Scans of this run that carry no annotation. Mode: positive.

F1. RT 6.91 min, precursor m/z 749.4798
strong (>30%): 749.4689
medium (5-30%): 133.0895 247.2133 746.4604 746.9645 291.2400 177.1174 89.0626
weak (<5%): 144.0812 747.4777 124.0849 121.0685 407.2145 166.0960

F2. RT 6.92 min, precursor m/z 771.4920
strong (>30%): 771.4828
medium (5-30%): 133.0899 247.2132 768.4738 177.1174 768.9881 291.2404
weak (<5%): 89.0624 769.4916 144.0820 166.0953 451.2425 124.0846 188.1089

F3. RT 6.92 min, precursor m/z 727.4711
strong (>30%): 133.0894 177.1175 247.2126 724.4456 724.9504 291.2400 725.4522 89.0624
medium (5-30%): 144.0816 121.0683 124.0835 166.0955 165.0958 102.0704

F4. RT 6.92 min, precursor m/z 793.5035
strong (>30%): 793.4962
medium (5-30%): 133.0894 790.4866 790.9966 247.2124 291.2403 177.1174
weak (<5%): 791.5158 144.0820 89.0622 166.0957 451.2418 188.1085 121.0677

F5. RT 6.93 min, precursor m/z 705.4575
strong (>30%): 365.1464
medium (5-30%): 366.1501

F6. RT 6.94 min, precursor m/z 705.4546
strong (>30%): 365.1483 705.4451
medium (5-30%): 366.1518

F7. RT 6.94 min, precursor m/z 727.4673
strong (>30%): 727.4590
medium (5-30%): 133.0902 724.4504 247.2140 724.9537 291.2410
weak (<5%): 177.1185 89.0629 725.4598 166.0963 451.2465 121.0694 144.0825 188.1089

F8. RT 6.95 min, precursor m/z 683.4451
strong (>30%): 133.0903 680.4225 680.9247 247.2137 366.1508 177.1179 291.2423 365.1486 89.0629 341.2774 681.4254 121.0685 144.0822
medium (5-30%): 451.2456

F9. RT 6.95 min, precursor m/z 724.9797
strong (>30%): 133.0907 247.2137 291.2409 177.1178 89.0629 365.1483
medium (5-30%): 121.0686 166.0969 144.0817 451.2440 147.0858 407.2180 188.1101 124.0862

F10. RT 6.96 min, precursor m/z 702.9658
strong (>30%): 365.1484
medium (5-30%): 133.0906 247.2145 291.2421 89.0629 177.1179 366.1521 451.2446 121.0690 144.0816 166.0962 407.2194 163.0813 124.0857

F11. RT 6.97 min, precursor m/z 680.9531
strong (>30%): 365.1491 133.0909 337.1168 247.2149
medium (5-30%): 177.1190 291.2423 89.0625 144.0825 366.1510 121.0697 677.4647 451.2477 166.0966 407.2180

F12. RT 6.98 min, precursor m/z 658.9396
strong (>30%): 133.0910 247.2148 291.2427 89.0627 177.1199 144.0826 121.0695 451.2464
medium (5-30%): 166.0969 165.0972 147.0859 124.0862 407.2171 495.2740

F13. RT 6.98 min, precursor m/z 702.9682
strong (>30%): 133.0908 365.1494 247.2157 177.1183 291.2435 89.0629
medium (5-30%): 144.0826 166.0961 121.0696 451.2470 165.0964 407.2194 147.0867 188.1117

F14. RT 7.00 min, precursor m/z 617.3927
strong (>30%): 617.3896
medium (5-30%): 614.3808 540.0232 614.8827 133.0907
weak (<5%): 247.2142 615.3835 478.0036 177.1195 558.0336 291.2414 89.0623 121.0681 319.2342

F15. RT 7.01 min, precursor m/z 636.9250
strong (>30%): 133.0905 247.2145 337.1163 177.1183 633.4391 291.2426 144.0823 121.0686 89.0629
medium (5-30%): 407.2178 451.2440 338.1189 634.4451 166.0983

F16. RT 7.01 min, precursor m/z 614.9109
strong (>30%): 319.2357 133.0902 247.2143
medium (5-30%): 177.1188 121.0690 89.0630 291.2421 144.0819 451.2453 166.0956 320.2402 147.0853 407.2198 165.0968

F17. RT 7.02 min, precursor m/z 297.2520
strong (>30%): 169.1279
medium (5-30%): 155.1486 95.0884 109.1051 81.0728 135.1206 170.1318 107.0893 121.1041 119.0921 93.0725 137.1369 91.0571 79.0555

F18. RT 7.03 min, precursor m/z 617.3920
strong (>30%): 617.3883
medium (5-30%): 319.2346 540.0232 614.3783 133.0904 614.8839
weak (<5%): 177.1182 247.2144 478.0045 615.3834 558.0363 320.2399 291.2400 121.0685

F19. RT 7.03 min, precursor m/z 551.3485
strong (>30%): 551.3470
medium (5-30%): 548.3371 549.3386 548.8414 133.0905 247.2149
weak (<5%): 121.0690 549.6677 89.0629 407.2189 177.1186 147.0859 144.0820 291.2402

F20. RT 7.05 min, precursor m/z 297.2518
strong (>30%): 183.1439 169.1280 95.0882 169.1636
medium (5-30%): 109.1048 81.0726 155.1485 251.2436 107.0885 93.0731 121.1041 184.1461 79.0572 135.1212

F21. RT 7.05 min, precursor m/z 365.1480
strong (>30%): 365.1475
medium (5-30%): 275.1611 89.0624 243.1071 163.0806
weak (<5%): 105.0381

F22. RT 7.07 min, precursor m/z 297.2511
strong (>30%): 183.1434 169.1638
medium (5-30%): 95.0879 153.1321 109.1049 251.2427 135.1204 81.0722 169.1280 93.0730 121.1044 184.1476 107.0881 67.0562

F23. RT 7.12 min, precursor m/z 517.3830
strong (>30%): 517.3842
weak (<5%): 515.3726 515.3419 177.1169 89.0619 133.0893 121.0667 451.2430 247.2104 407.2095 333.2042 514.8053

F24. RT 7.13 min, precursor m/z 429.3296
strong (>30%): 429.3300
medium (5-30%): 324.3341 325.3399

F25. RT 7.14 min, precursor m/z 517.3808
strong (>30%): 517.3845
weak (<5%): 515.3284 133.0891 515.3768 89.0610 177.1175 102.0699 121.0671 144.0795 495.2646 124.0821 275.1227 407.2164

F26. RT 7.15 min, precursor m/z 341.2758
strong (>30%): 341.2755 163.0787 105.0357
medium (5-30%): 339.2311 251.0890 164.0831
weak (<5%): 277.1017 106.0406 259.0930 318.2148

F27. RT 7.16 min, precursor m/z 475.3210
strong (>30%): 473.3586 475.3198
medium (5-30%): 472.3102 472.8102

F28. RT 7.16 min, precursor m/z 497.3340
strong (>30%): 497.3320
medium (5-30%): 494.3250 494.8248 133.0906
weak (<5%): 89.0623 495.3267 241.2242 177.1192 233.0729 339.2296 494.2777 247.2163 353.2142 283.1853

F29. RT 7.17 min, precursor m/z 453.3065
strong (>30%): 453.3040 450.2965 450.7977
medium (5-30%): 133.0892 89.0611 451.3060
weak (<5%): 241.2222 251.0854 277.1042 428.2889 371.2210 177.1175 251.0620 321.1310

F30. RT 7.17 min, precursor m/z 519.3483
strong (>30%): 519.3470 517.3859
medium (5-30%): 516.3370 516.8381
weak (<5%): 133.0893

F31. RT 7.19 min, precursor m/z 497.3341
strong (>30%): 497.3319
medium (5-30%): 494.3224 494.8260 495.3250
weak (<5%): 133.0883 89.0616 241.2214 177.1165 144.0806 85.1041 481.2775 495.8221 494.3739 124.0846

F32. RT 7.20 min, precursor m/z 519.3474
strong (>30%): 519.3464 517.3852
medium (5-30%): 516.3380 516.8387
weak (<5%): 133.0897

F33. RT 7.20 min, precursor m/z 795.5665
strong (>30%): 795.5662
weak (<5%): 793.5497 133.0890

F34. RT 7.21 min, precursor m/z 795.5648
strong (>30%): 795.5646
weak (<5%): 793.5465

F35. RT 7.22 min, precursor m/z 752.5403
strong (>30%): 752.5408
weak (<5%): 749.5239 750.5204

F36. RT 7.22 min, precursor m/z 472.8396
strong (>30%): 133.0901 89.0622 471.3192 450.3011 177.1185
medium (5-30%): 154.0908 221.0500 450.8012 427.3316 251.0875 124.0843 333.2042 166.0945 73.0308

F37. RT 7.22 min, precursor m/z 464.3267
strong (>30%): 133.0896 89.0618 177.1168 289.1698 333.1966
medium (5-30%): 433.2040 419.2326 451.2109 461.2951 144.0829 318.2138 239.1530 283.1855 127.0419

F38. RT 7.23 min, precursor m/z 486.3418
strong (>30%): 133.0886 340.2292 89.0617 401.1805
medium (5-30%): 419.1825 461.2884 177.1205 144.0825 289.1727 437.1909 165.0937 333.1964 134.0889 377.2279

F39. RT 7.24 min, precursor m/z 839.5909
strong (>30%): 839.5904
weak (<5%): 837.5727 133.0898 836.6415 835.6372

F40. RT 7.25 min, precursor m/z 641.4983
strong (>30%): 133.0891 639.4228 177.1170 89.0614
medium (5-30%): 85.1037 134.0907 117.0929 221.1459 639.8973 315.2979 459.2945 99.1200 271.2707 406.2657

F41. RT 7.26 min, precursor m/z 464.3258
strong (>30%): 133.0903 89.0626 177.1175
medium (5-30%): 333.1948 375.2063 419.2324 85.1038 134.0935 289.1710 461.2892 433.1964 283.1842 296.1998 439.7761

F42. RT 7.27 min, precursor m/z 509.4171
strong (>30%): 507.3395 133.0894
medium (5-30%): 89.0620 177.1177 85.1035 71.0882 327.2074
weak (<5%): 507.2800

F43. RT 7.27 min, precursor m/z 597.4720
strong (>30%): 133.0893 89.0620 595.3956 177.1168
medium (5-30%): 381.1080 85.1033 163.0801 233.0877 149.0645 71.0871 117.0942 134.0916 99.1201 415.2669

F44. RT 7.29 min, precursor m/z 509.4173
strong (>30%): 507.3421 133.0896 89.0619 177.1165
medium (5-30%): 85.1024 144.0813 333.1984 71.0875 289.1697 178.1212 419.2335 362.2406 375.2132 117.0950

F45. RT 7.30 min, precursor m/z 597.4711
strong (>30%): 133.0896 89.0620 177.1168
medium (5-30%): 595.3989 117.0942 381.1048 85.1036 221.1446 127.1511 362.2422 415.2579 371.2336 178.1199 134.0914

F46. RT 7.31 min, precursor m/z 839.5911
strong (>30%): 839.5914
weak (<5%): 837.5741 133.0898 835.6418 177.1174 836.6354

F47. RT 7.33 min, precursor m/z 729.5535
strong (>30%): 133.0895 177.1170 89.0622
medium (5-30%): 221.1443 183.2146 117.0931 271.2714 127.1535 315.2973 175.0995 99.1208 85.1034 87.0463 131.0723

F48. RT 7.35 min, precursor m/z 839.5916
strong (>30%): 839.5907
weak (<5%): 133.0896 837.5735 836.6432

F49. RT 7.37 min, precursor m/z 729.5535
strong (>30%): 133.0890 89.0616 177.1168
medium (5-30%): 85.1038 221.1446 183.2144 117.0936 127.1507 71.0872 227.2433 99.1191 113.1349 87.0459 131.0733

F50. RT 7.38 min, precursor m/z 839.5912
strong (>30%): 839.5904
weak (<5%): 133.0892 837.5742

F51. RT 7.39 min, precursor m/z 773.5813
strong (>30%): 133.0891 177.1168 89.0620
medium (5-30%): 183.2151 221.1441 131.0740 117.0939 315.2989 227.2410 85.1042 134.0922 707.5160 773.5826 271.2689

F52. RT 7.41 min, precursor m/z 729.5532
strong (>30%): 133.0891 177.1167 89.0620
medium (5-30%): 183.2150 221.1470 85.1034 117.0934 113.1357 178.1189 315.2968 547.3514 271.2674
weak (<5%): 384.2510 161.1197

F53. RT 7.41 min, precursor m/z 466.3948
strong (>30%): 133.0889 89.0619
medium (5-30%): 177.1156 85.1036 318.2140 71.0877 239.1554 97.1041 333.1964 463.3137 134.0917 283.1843 377.2229 127.1510

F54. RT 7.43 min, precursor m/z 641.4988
strong (>30%): 325.2067 133.0893 337.1113 89.0619 177.1171
medium (5-30%): 326.2099 338.1146 183.2170 85.1033 127.1512 117.0928 221.1438 134.0927 459.2865

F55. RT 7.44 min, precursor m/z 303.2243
strong (>30%): 89.0253 145.0875
medium (5-30%): 71.0145 155.0750 207.0145 207.0556 149.0498
weak (<5%): 117.0218

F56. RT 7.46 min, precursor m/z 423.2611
strong (>30%): 180.9943 152.9987 162.9834
medium (5-30%): 199.0052 134.9875
weak (<5%): 237.0585 181.9977

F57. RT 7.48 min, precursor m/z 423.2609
strong (>30%): 180.9943 152.9985 162.9833
medium (5-30%): 199.0051 134.9874
weak (<5%): 237.0583 181.9976

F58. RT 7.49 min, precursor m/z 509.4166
strong (>30%): 133.0897 89.0620 296.1999 177.1169
medium (5-30%): 85.1035 296.7029 327.2083 283.1828 183.2137 127.1513 274.1883 134.0925 507.3206 113.1363

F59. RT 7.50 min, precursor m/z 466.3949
strong (>30%): 133.0893 89.0618 180.9950 177.1167
medium (5-30%): 252.1727 85.1033 162.9840 239.1571 153.0009 283.1817 237.0586 71.0881 195.1278 199.0044

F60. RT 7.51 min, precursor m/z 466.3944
strong (>30%): 89.0618 133.0887 180.9946
medium (5-30%): 252.1719 85.1039 177.1167 283.1795 199.0038 162.9814 71.0877 239.1547 152.9986 151.1015 134.0942

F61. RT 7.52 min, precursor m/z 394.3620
strong (>30%): 133.0882 195.1281 89.0626 151.0985 230.1612
medium (5-30%): 177.1137 85.1015 145.1034 391.7639 148.0605 251.0449 173.1379 295.0721 159.1148

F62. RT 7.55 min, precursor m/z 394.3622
strong (>30%): 133.0898 195.1265 89.0610
medium (5-30%): 151.1003 377.3261 177.1151 71.0881 107.0737 251.0473 99.1215 251.0759

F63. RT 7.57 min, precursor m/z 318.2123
strong (>30%): 318.2135
medium (5-30%): 251.0849 277.1014 149.0637 161.0692 207.0586 150.0667 163.0321 233.0744 183.0811 105.0353 205.0970 227.1095 189.0495

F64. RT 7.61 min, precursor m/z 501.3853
strong (>30%): 501.3846
weak (<5%): 499.3699 443.3391 459.3094 415.2903 485.3561 274.1838 133.0901 309.1734

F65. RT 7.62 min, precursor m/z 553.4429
strong (>30%): 133.0882 89.0621
medium (5-30%): 177.1154 85.1032 371.2355 327.2102 551.3669 134.0929 99.1189 117.0947 107.0737 195.1271 340.2236 318.2169

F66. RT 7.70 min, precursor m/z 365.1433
strong (>30%): 365.1435
medium (5-30%): 116.9734 105.0384 243.1023

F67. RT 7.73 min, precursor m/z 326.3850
strong (>30%): 326.3851
medium (5-30%): 186.2261
weak (<5%): 187.2298 184.2104

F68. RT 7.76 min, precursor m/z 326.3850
strong (>30%): 326.3850
medium (5-30%): 186.2258
weak (<5%): 187.2298 184.2115

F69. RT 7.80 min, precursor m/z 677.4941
strong (>30%): 677.4937
medium (5-30%): 365.1432 337.1111 366.1457
weak (<5%): 338.1163

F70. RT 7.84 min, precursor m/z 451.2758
strong (>30%): 451.2769
medium (5-30%): 229.1653 205.1635 133.0899 395.2092
weak (<5%): 448.3224 383.3352 215.1498 147.1206 449.3213 425.3485 435.3343 233.1587

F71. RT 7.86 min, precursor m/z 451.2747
strong (>30%): 451.2750
medium (5-30%): 205.1582 395.2170 233.1613 133.0905 123.1197 425.3452
weak (<5%): 229.1563 448.3178

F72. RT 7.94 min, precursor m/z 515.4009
strong (>30%): 515.4001
weak (<5%): 513.3190 513.3668

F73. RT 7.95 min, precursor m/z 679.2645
strong (>30%): 365.1428 677.4940 337.1109
medium (5-30%): 366.1454 338.1148

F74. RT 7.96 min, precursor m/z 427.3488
strong (>30%): 427.3488
medium (5-30%): 381.3258
weak (<5%): 159.1187 411.3599 109.1036 409.3533 147.1175 341.2876 382.3217

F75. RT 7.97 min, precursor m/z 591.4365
strong (>30%): 411.3701 589.4402 412.3730
medium (5-30%): 413.3772

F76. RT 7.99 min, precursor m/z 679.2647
strong (>30%): 677.4944 365.1424
medium (5-30%): 337.1121 366.1446

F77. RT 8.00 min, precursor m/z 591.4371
strong (>30%): 411.3703 589.4394
medium (5-30%): 412.3733 413.3771

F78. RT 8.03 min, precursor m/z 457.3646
strong (>30%): 457.3587 455.3621
medium (5-30%): 421.3560 437.3499 439.3655 422.3568
weak (<5%): 438.3536 440.3720

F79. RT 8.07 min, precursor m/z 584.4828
strong (>30%): 133.0882 558.0245 89.0594 177.1150 582.3931
medium (5-30%): 483.3747 581.3724 581.3096 239.2463 395.2151

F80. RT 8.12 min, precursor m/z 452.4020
strong (>30%): 449.3127 450.3122
medium (5-30%): 437.3450 147.1212 449.2675 389.3426

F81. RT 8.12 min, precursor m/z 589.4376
strong (>30%): 589.4384 411.3691
medium (5-30%): 412.3735
weak (<5%): 429.3806

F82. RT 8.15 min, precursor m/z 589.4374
strong (>30%): 589.4388
medium (5-30%): 411.3695
weak (<5%): 587.3975 412.3705 558.0305 586.0427 337.1083 411.3108 133.0898

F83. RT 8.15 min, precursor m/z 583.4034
strong (>30%): 583.4015
weak (<5%): 558.0299 117.0939 267.1606 337.1084 581.3762 580.3828 483.3716 133.0893 177.1147 89.0597 331.2138

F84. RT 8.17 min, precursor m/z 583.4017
strong (>30%): 583.4018
medium (5-30%): 558.0289
weak (<5%): 133.0888 483.3752 580.3769 177.1156 267.1603 337.1100 581.3497 89.0592 447.2996 389.2629

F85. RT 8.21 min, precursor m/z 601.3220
strong (>30%): 601.3213 315.1028
medium (5-30%): 527.2468 545.2590 259.0376 499.2521 179.0707 471.1836 501.2662
weak (<5%): 316.1056 528.2497 546.2596 443.1884 177.0322

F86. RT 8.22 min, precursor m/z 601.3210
strong (>30%): 601.3217 315.1020
medium (5-30%): 527.2473 545.2578 259.0387 179.0715 499.2523 471.1825
weak (<5%): 501.2648 528.2518 546.2621 316.1065 443.1868 500.2555

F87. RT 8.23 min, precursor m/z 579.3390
strong (>30%): 262.9997 180.9931 235.0045
medium (5-30%): 244.9891 319.0627 199.0044 237.0563 449.2020 162.9823 264.0023 152.9975 219.0090 216.9938 393.1375

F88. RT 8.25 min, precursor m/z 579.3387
strong (>30%): 262.9997 180.9931 235.0047
medium (5-30%): 244.9891 319.0629 264.0027 219.0093 199.0035 237.0563 152.9983 162.9819 216.9936 449.2009 393.1381

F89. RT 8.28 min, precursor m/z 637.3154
strong (>30%): 581.2524 637.3152 393.0922
medium (5-30%): 582.2551 525.1891 337.0285 325.2057 337.1121 526.1929 147.1205
weak (<5%): 583.2590 338.0323 394.0973 469.1293

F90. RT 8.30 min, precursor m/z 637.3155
strong (>30%): 581.2514 393.0923 525.1918 582.2579 637.3179
medium (5-30%): 337.0312 337.1118 325.2054 583.2569 469.1296 526.1931 147.1210 394.0991
weak (<5%): 338.0322

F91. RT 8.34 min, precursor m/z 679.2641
strong (>30%): 365.1421 337.1099
medium (5-30%): 366.1447 338.1127

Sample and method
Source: Homo sapiens
Instrument: maXis
Preparation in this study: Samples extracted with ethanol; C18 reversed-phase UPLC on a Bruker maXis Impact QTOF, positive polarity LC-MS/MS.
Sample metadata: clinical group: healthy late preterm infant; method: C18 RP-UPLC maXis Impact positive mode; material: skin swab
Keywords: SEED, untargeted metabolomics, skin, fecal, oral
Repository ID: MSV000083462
